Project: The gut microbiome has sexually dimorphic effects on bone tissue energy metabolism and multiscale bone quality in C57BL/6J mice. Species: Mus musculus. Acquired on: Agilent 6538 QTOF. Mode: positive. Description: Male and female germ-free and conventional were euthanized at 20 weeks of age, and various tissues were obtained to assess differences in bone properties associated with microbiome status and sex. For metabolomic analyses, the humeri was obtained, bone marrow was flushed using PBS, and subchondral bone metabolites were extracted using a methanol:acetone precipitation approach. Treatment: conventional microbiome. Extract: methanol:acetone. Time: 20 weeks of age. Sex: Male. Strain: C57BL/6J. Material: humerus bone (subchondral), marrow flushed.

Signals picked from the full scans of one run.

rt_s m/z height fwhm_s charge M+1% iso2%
1052 113.935 1.6e3 35 - - -
1052 267.261 1.1e3 15 - - -
1054 1543.930 8.9e2 16 - - -
1056 214.915 3.3e3 22 - - -
1056 102.951 2.0e3 16 - - -
1056 231.249 9.5e2 12 - - -
1057 99.998 2.2e3 267 - - -
1057 193.991 1.8e3 31 - - -
1059 110.067 1.4e3 101 - - -
1059 242.916 1.2e3 7 - - -
1060 204.884 1.2e3 7 - - -
1060 114.088 1.1e3 8 - - -
1061 168.951 2.6e3 11 - - -
1061 110.056 1.6e3 46 - - -
1061 162.916 1.3e3 11 - - -
1061 267.113 1.0e3 8 - - -
1063 231.900 1.2e3 8 - - -
1064 215.083 1.2e3 26 - - -
1064 250.174 1.2e3 14 - - -
1065 381.291 1.5e3 63 - - -
1065 112.987 1.5e3 34 - - -
1065 208.906 1.4e3 27 - - -
1065 245.095 1.2e3 18 - - -
1067 220.927 1.5e3 26 - - -
1067 130.155 1.4e3 8 - - -
1068 214.910 2.8e3 10 - - -
1068 220.932 2.0e3 72 - - -
1068 130.982 1.7e3 44 - - -
1068 224.904 1.3e3 25 - - -
1068 150.929 1.3e3 11 - - -
1069 147.028 3.3e3 144 - - -
1069 195.904 1.9e3 10 - - -
1071 148.991 1.4e3 10 - - -
1072 126.062 1.2e3 25 - - -
1074 231.900 1.7e3 16 - - -
1074 108.077 1.3e3 37 - - -
1074 175.915 1.1e3 8 - - -
1074 156.957 8.8e2 12 - - -
1076 111.940 2.1e3 20 - - -
1076 226.901 2.0e3 147 - - -
1076 142.954 1.2e3 8 - - -
1076 121.968 1.1e3 10 - - -
1076 152.115 9.9e2 11 - - -
1078 137.962 2.9e3 95 - - -
1078 305.148 1.3e3 5 - - -
1078 1521.951 1.3e3 155 - - -
1078 150.123 1.3e3 18 - - -
1078 109.099 1.3e3 26 - - -
1078 342.231 1.1e3 18 - - -
1079 122.946 6.3e3 207 - - -
1079 217.103 3.5e3 16 - - -
1079 110.956 1.7e3 15 - - -
1080 240.953 2.5e3 46 - - -
1080 218.915 1.6e3 12 - - -
1080 172.856 1.5e3 12 - - -
1082 285.276 1.9e3 33 - - -
1082 243.936 1.5e3 27 - - -
1082 111.965 1.5e3 34 - - -
1082 132.099 1.3e3 25 - - -
1082 266.954 1.1e3 50 - - -
1083 143.995 1.5e3 11 - - -
1083 160.960 9.9e2 14 - - -
1083 245.106 9.4e2 12 - - -
1084 120.949 1.5e3 49 - - -
1086 120.964 5.5e3 59 - - -
1086 148.991 1.2e3 7 - - -
1087 168.933 3.2e3 174 - - -
1087 198.909 1.8e3 64 - - -
1087 149.042 1.4e3 56 - - -
1087 150.933 1.3e3 16 - - -
1089 134.940 2.2e3 109 - - -
1089 143.991 1.4e3 22 - - -
1089 110.970 1.4e3 26 - - -
1089 250.174 1.2e3 15 - - -
1090 295.188 1.2e3 11 - - -
1090 123.135 9.1e2 42 - - -
1091 106.062 1.6e3 365 - - -
1091 111.011 1.3e3 23 - - -
1091 110.067 1.2e3 12 - - -
1093 214.910 3.6e3 26 - - -
1093 152.901 1.7e3 52 - - -
1093 191.938 1.5e3 20 - - -
1094 217.097 4.0e3 31 - - -
1095 105.940 1.5e3 10 - - -
1097 106.047 2.0e3 402 - - -
1097 114.914 1.6e3 15 - - -
1097 140.911 1.2e3 19 - - -
1097 156.957 1.0e3 10 - - -
1097 176.986 1.0e3 25 - - -
1098 124.963 4.5e3 225 - - -
1098 201.883 1.9e3 112 - - -
1099 137.958 2.9e3 10 - - -
1099 240.953 2.1e3 161 - - -
1099 158.959 1.8e3 31 - - -
1099 143.995 1.6e3 11 - - -
1099 110.974 1.6e3 8 - - -
1099 133.004 1.4e3 15 - - -
1102 107.006 2.9e3 151 - - -
1102 285.276 2.0e3 10 - - -
1104 149.901 1.6e3 14 - - -
1105 118.907 3.3e3 142 - - -
1108 142.974 3.6e3 169 - - -
1108 158.972 2.6e3 67 - - -
1108 246.857 2.4e3 87 - - -
1108 172.856 1.8e3 18 - - -
1108 138.961 1.7e3 30 - - -
1109 102.951 2.5e3 34 - - -
1109 105.008 1.9e3 49 - - -
1109 130.155 1.4e3 16 - - -
1110 220.932 2.0e3 23 - - -
1113 133.924 3.5e3 105 - - -
1113 105.940 1.4e3 16 - - -
1114 181.981 6.1e3 279 - - -
1114 192.937 4.7e3 223 - - -
1114 115.975 4.2e3 93 - - -
1114 150.912 1.9e3 59 - - -
1116 158.946 2.2e3 150 - - -
1116 134.887 1.9e3 31 - - -
1116 116.958 1.2e3 10 - - -
1116 231.249 1.2e3 8 - - -
1116 248.893 1.1e3 22 - - -
1117 137.962 3.2e3 34 - - -
1117 126.965 2.1e3 12 - - -
1117 111.965 1.6e3 15 - - -
1117 178.903 1.4e3 16 - - -
1118 138.994 2.8e3 232 - - -
1118 149.935 1.7e3 41 - - -
1120 214.915 3.9e3 61 - - -
1120 111.943 2.1e3 20 - - -
1120 130.982 1.7e3 10 - - -
1120 123.027 1.5e3 44 - - -
1121 128.948 3.7e3 121 - - -
1121 109.987 3.0e3 211 - - -
1121 143.995 1.4e3 14 - - -
1121 231.905 1.1e3 18 - - -
1123 107.947 8.7e3 172 - - -
1123 244.915 3.5e3 128 - - -
1123 168.951 2.7e3 172 - - -
1123 158.976 2.7e3 29 - - -
1123 149.042 1.4e3 12 - - -
1124 150.933 1.5e3 15 - - -
1124 305.239 9.5e2 14 - - -
1125 108.077 1.5e3 14 - - -
1125 381.291 1.4e3 27 - - -
1125 127.020 1.1e3 11 - - -
1127 125.984 2.1e3 162 - - -
1127 126.961 1.8e3 14 - - -
1131 120.964 8.2e3 109 - - -
1131 126.124 1.6e3 10 - - -
1131 110.056 1.4e3 35 - - -
1132 123.007 2.7e3 217 - - -
1132 239.234 1.4e3 11 - - -
1133 149.901 2.2e3 7 - - -
1133 285.276 1.8e3 15 - - -
1133 270.912 1.7e3 147 - - -
1133 145.925 1.4e3 8 - - -
1135 230.884 4.9e3 162 - - -
1135 208.906 2.2e3 53 - - -
1135 1221.974 2.2e3 275 - - -
1135 161.977 2.0e3 117 - - -
1135 204.889 1.4e3 11 - - -
1135 132.099 1.1e3 12 - - -
1136 123.962 7.5e3 199 - - -
1136 209.978 1.5e3 19 - - -
1136 193.923 1.5e3 12 - - -
1138 116.992 3.3e3 168 - - -
1138 134.988 1.4e3 12 - - -
1142 110.005 3.9e3 161 - - -
1143 172.856 1.7e3 18 - - -
1143 135.001 1.5e3 11 - - -
1144 166.936 3.5e3 176 - - -
1144 132.063 2.0e3 279 - - -
1144 138.101 1.9e3 14 - - -
1144 142.958 1.5e3 22 - - -
1144 133.008 1.5e3 20 - - -
1144 381.291 1.2e3 12 - - -
1146 110.956 2.7e3 37 - - -
1146 285.276 2.1e3 8 - - -
1146 204.884 1.7e3 29 - - -
1146 289.119 9.7e2 10 - - -
1148 105.008 1.7e3 64 - - -
1148 1543.932 1.3e3 54 - - -
1148 139.959 1.3e3 16 - - -
1150 130.978 2.2e3 15 - - -
1150 191.938 2.2e3 56 - - -
1150 175.915 1.7e3 97 - - -
1150 226.906 1.1e3 7 - - -
1151 114.955 4.1e3 136 - - -
1151 285.271 2.4e3 52 - - -
1151 193.923 1.8e3 15 - - -
1151 134.891 1.7e3 22 - - -
1151 156.957 1.5e3 10 - - -
1153 177.950 1.2e3 10 - - -
1154 131.927 7.0e3 184 - - -
1154 100.939 5.2e3 8 - - -
1154 164.992 3.6e3 106 - - -
1154 149.042 2.5e3 99 - - -
1154 111.965 1.8e3 23 - - -
1157 150.933 1.8e3 19 - - -
1157 126.997 1.4e3 30 - - -
1157 218.915 1.1e3 12 - - -
1158 137.962 2.8e3 22 - - -
1158 130.155 1.7e3 5 - - -
1158 305.239 1.5e3 23 - - -
1159 136.996 6.4e3 232 - - -
1159 126.961 2.9e3 26 - - -
1159 150.912 2.4e3 93 - - -
1159 152.901 1.3e3 12 - - -
1161 110.056 1.3e3 18 - - -
1161 135.001 1.2e3 8 - - -
1162 115.956 8.9e3 199 - - -
1162 158.972 3.1e3 56 - - -
1162 143.991 1.4e3 22 - - -
1162 105.940 1.4e3 16 - - -
1163 116.973 4.0e3 146 - - -
1163 244.910 2.6e3 11 - - -
1163 297.164 1.5e3 16 - - -
1163 116.947 1.4e3 16 - - -
1165 134.887 1.7e3 23 - - -
1166 137.958 2.4e3 12 - - -
1166 112.987 1.7e3 76 - - -
1168 102.951 2.5e3 41 - - -
1168 128.960 1.9e3 15 - - -
1168 369.345 1.4e3 10 - - -
1169 220.932 1.9e3 40 - - -
1169 226.901 1.6e3 19 - - -
1169 243.936 1.3e3 7 - - -
1170 294.896 1.4e3 53 - - -
1170 193.972 1.4e3 31 - - -
1172 130.978 2.3e3 10 - - -
1172 110.970 1.5e3 38 - - -
1172 121.968 1.3e3 33 - - -
1172 151.918 1.0e3 10 - - -
1174 1521.954 1.4e3 74 - - -
1174 393.212 9.3e2 8 - - -
1176 132.899 3.7e3 184 - - -
1176 134.940 2.6e3 148 - - -
1176 126.957 1.5e3 15 - - -
1176 146.077 1.4e3 11 - - -
1177 120.968 6.4e3 15 - - -
1177 112.046 1.2e3 8 - - -
1178 111.940 1.7e3 8 - - -
1178 123.027 1.1e3 45 - - -
1180 133.008 1.8e3 18 - - -
1180 126.965 1.7e3 25 - - -
1180 208.906 1.7e3 86 - - -
1180 111.965 1.6e3 22 - - -
1180 425.210 1.4e3 113 - - -
1181 195.909 3.8e3 183 - - -
1181 220.927 1.5e3 8 - - -
1181 114.985 1.1e3 11 - - -
1183 116.928 3.7e3 64 - - -
1183 193.923 1.4e3 18 - - -
1183 113.939 9.7e2 8 - - -
1184 117.931 3.9e3 169 - - -
1184 124.012 2.0e3 33 - - -
1185 217.097 3.1e3 7 - - -
1185 198.909 1.4e3 14 - - -
1185 1543.944 1.1e3 11 - - -
1187 178.024 1.7e3 102 - - -
1187 139.002 1.7e3 15 - - -
1187 132.099 1.4e3 19 - - -
1187 217.949 1.2e3 15 - - -
1188 111.943 1.7e3 8 - - -
1189 115.975 3.5e3 93 - - -
1189 114.951 2.9e3 11 - - -
1189 130.962 1.7e3 23 - - -
1189 133.908 1.5e3 19 - - -
1192 149.901 2.2e3 22 - - -
1192 175.915 1.8e3 49 - - -
1192 204.884 1.8e3 27 - - -
1192 110.056 1.7e3 34 - - -
1193 158.972 3.2e3 40 - - -
1193 176.982 1.6e3 15 - - -
1193 295.188 1.3e3 12 - - -
1193 277.210 1.3e3 7 - - -
1193 130.155 1.2e3 19 - - -
1195 1559.907 1.4e3 309 - - -
1195 190.927 1.4e3 42 - - -
1196 146.077 1.7e3 8 - - -
1196 134.891 1.7e3 15 - - -
1196 425.210 1.4e3 10 - - -
1196 167.913 1.3e3 19 - - -
1198 111.940 2.3e3 30 - - -
1198 145.925 1.7e3 68 - - -
1198 269.129 9.2e2 11 - - -
1199 217.097 3.9e3 10 - - -
1199 158.946 2.0e3 34 - - -
1199 151.918 1.0e3 14 - - -
1200 134.988 1.9e3 132 - - -
1200 231.905 1.6e3 16 - - -
1202 143.995 1.5e3 20 - - -
1203 126.961 1.7e3 54 - - -
1203 152.901 1.4e3 83 - - -
1203 369.345 1.2e3 12 - - -
1204 220.932 1.6e3 42 - - -
1204 267.113 1.5e3 30 - - -
1204 133.008 1.4e3 23 - - -
1206 120.949 1.9e3 30 - - -
1206 176.986 1.8e3 89 - - -
1206 191.952 1.4e3 14 - - -
1206 250.174 1.1e3 10 - - -
1207 285.271 3.0e3 48 - - -
1207 130.982 2.2e3 46 - - -
1207 191.938 1.5e3 35 - - -
1208 226.906 1.7e3 35 - - -
1210 111.965 1.3e3 23 - - -
1211 137.962 2.8e3 67 - - -
1211 126.062 1.5e3 25 - - -
1212 172.856 1.3e3 12 - - -
1212 146.077 1.2e3 19 - - -
1214 102.937 4.2e3 192 - - -
1214 102.951 2.2e3 76 - - -
1214 270.912 1.3e3 27 - - -
1214 177.927 1.1e3 20 - - -
1215 135.001 1.7e3 31 - - -
1215 134.891 1.5e3 16 - - -
1215 231.905 1.4e3 8 - - -
1217 120.964 5.6e3 50 - - -
1217 217.097 3.4e3 14 - - -
1217 111.943 1.6e3 14 - - -
1217 153.000 1.4e3 53 - - -
1217 204.889 1.2e3 14 - - -
1218 110.970 1.4e3 29 - - -
1218 425.210 1.3e3 44 - - -
1218 1521.952 1.2e3 99 - - -
1219 156.957 1.6e3 79 - - -
1219 204.884 1.3e3 8 - - -
1219 193.923 1.1e3 14 - - -
1221 156.887 2.2e3 72 - - -
1221 277.210 1.4e3 5 - - -
1221 250.174 1.0e3 30 - - -
1223 160.982 2.0e3 79 - - -
1223 132.936 2.0e3 56 - - -
1223 305.239 1.4e3 82 - - -
1223 110.056 1.2e3 15 - - -
1223 164.916 1.2e3 11 - - -
1225 143.991 1.2e3 11 - - -
1225 245.095 1.1e3 14 - - -
1226 111.940 2.3e3 25 - - -
1226 110.956 2.2e3 14 - - -
1226 381.291 1.4e3 16 - - -
1226 245.106 1.2e3 11 - - -
1227 100.939 4.8e3 31 - - -
1227 118.907 2.1e3 8 - - -
1227 110.974 1.5e3 15 - - -
1227 138.949 1.2e3 12 - - -
1229 193.928 1.6e3 23 - - -
1229 209.978 9.6e2 12 - - -
1230 130.978 2.3e3 35 - - -
1230 126.124 1.9e3 11 - - -
1230 138.961 1.4e3 16 - - -
1230 266.954 9.9e2 15 - - -
1232 138.101 1.7e3 10 - - -
1232 297.164 1.6e3 15 - - -
1232 114.985 1.2e3 8 - - -
1232 248.893 1.1e3 26 - - -
1233 201.883 1.9e3 80 - - -
1233 132.099 1.1e3 15 - - -
1234 285.276 1.8e3 10 - - -
1234 130.155 1.4e3 12 - - -
1234 277.205 1.2e3 11 - - -
1234 123.027 9.6e2 12 - - -
1236 150.929 1.5e3 40 - - -
1236 109.099 1.5e3 12 - - -
1236 102.127 1.4e3 16 - - -
1236 215.083 1.2e3 29 - - -
1236 148.906 1.0e3 8 - - -
1237 130.922 4.3e3 162 - - -
1237 193.991 1.8e3 154 - - -
1237 220.932 1.6e3 15 - - -
1238 204.884 1.2e3 33 - - -
1240 142.970 2.7e3 14 - - -
1240 118.907 2.2e3 45 - - -
1240 111.965 1.5e3 49 - - -
1240 105.940 1.3e3 49 - - -
1240 193.972 1.2e3 26 - - -
1241 217.103 3.8e3 26 - - -
1242 1243.956 2.4e3 252 - - -
1242 100.074 1.5e3 25 - - -
1242 130.962 1.1e3 11 - - -
1244 133.908 1.5e3 37 - - -
1244 134.891 1.4e3 14 - - -
1244 112.987 1.4e3 16 - - -
1244 246.857 1.4e3 16 - - -
1244 114.088 1.1e3 16 - - -
1245 176.926 6.1e3 161 - - -
1245 158.972 3.4e3 26 - - -
1245 285.271 2.4e3 11 - - -
1245 126.997 1.6e3 56 - - -
1245 226.901 1.4e3 26 - - -
1247 110.056 1.7e3 46 - - -
1247 175.915 1.1e3 11 - - -
1247 191.938 1.1e3 7 - - -
1248 413.261 2.6e3 338 - - -
1248 305.154 1.2e3 16 - - -
1248 121.968 1.1e3 7 - - -
1248 105.068 1.0e3 8 - - -
1249 214.910 3.2e3 14 - - -
1249 369.345 1.1e3 12 - - -
